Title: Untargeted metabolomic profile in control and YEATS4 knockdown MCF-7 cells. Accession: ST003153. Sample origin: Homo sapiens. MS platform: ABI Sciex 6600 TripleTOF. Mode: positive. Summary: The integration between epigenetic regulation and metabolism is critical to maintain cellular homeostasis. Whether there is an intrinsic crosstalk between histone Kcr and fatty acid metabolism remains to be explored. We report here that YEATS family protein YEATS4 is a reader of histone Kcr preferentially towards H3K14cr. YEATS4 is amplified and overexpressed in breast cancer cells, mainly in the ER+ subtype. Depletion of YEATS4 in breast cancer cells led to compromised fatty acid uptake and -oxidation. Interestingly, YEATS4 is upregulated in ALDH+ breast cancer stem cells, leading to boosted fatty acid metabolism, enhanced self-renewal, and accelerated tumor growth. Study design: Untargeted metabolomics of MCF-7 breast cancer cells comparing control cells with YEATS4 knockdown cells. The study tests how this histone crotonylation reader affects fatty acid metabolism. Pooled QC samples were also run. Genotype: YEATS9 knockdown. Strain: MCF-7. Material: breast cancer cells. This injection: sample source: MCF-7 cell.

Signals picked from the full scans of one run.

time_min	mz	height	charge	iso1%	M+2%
2.42	533.305	7.6e3	1	27	9
2.42	193.115	5.8e3	1	14	-
2.42	339.302	5.7e3	-	-	-
2.42	475.301	5.3e3	1	28	-
2.42	424.358	4.0e3	1	29	-
2.42	510.471	3.0e3	1	24	-
2.42	622.433	2.2e3	-	-	-
2.42	549.280	2.0e3	-	-	-
2.42	555.288	1.6e3	-	-	-
2.42	247.103	1.4e3	-	-	-
2.43	167.087	9.4e3	-	-	-
2.43	343.309	6.2e3	1	23	-
2.43	412.358	3.5e3	1	28	-
2.45	263.094	9.8e3	-	-	-
2.45	98.978	6.4e3	-	-	-
2.45	504.423	2.3e3	-	-	-
2.46	502.409	8.7e3	-	-	-
2.46	386.057	5.7e3	-	-	-
2.46	140.006	2.2e3	-	-	-
2.46	482.440	2.1e3	1	33	-
2.46	345.234	2.1e3	-	-	-
2.47	288.301	6.1e3	-	-	-
2.47	110.074	4.1e3	-	-	-
2.47	169.139	2.1e3	-	-	-
2.47	550.372	1.5e3	-	-	-
2.48	170.098	7.4e3	-	-	-
2.48	166.078	7.2e3	-	-	-
2.48	462.389	7.0e3	1	28	-
2.48	92.027	3.9e3	-	-	-
2.48	472.360	3.6e3	-	-	-
2.48	309.140	2.9e3	-	-	-
2.48	71.954	1.9e3	-	-	-
2.49	454.405	1.1e4	-	-	-
2.49	386.342	8.5e3	1	38	9
2.49	448.368	5.5e3	-	-	-
2.49	328.224	3.9e3	-	-	-
2.49	345.148	2.3e3	-	-	-
2.49	564.389	1.6e3	-	-	-
2.49	526.312	1.5e3	-	-	-
2.50	135.656	1.3e4	-	-	-
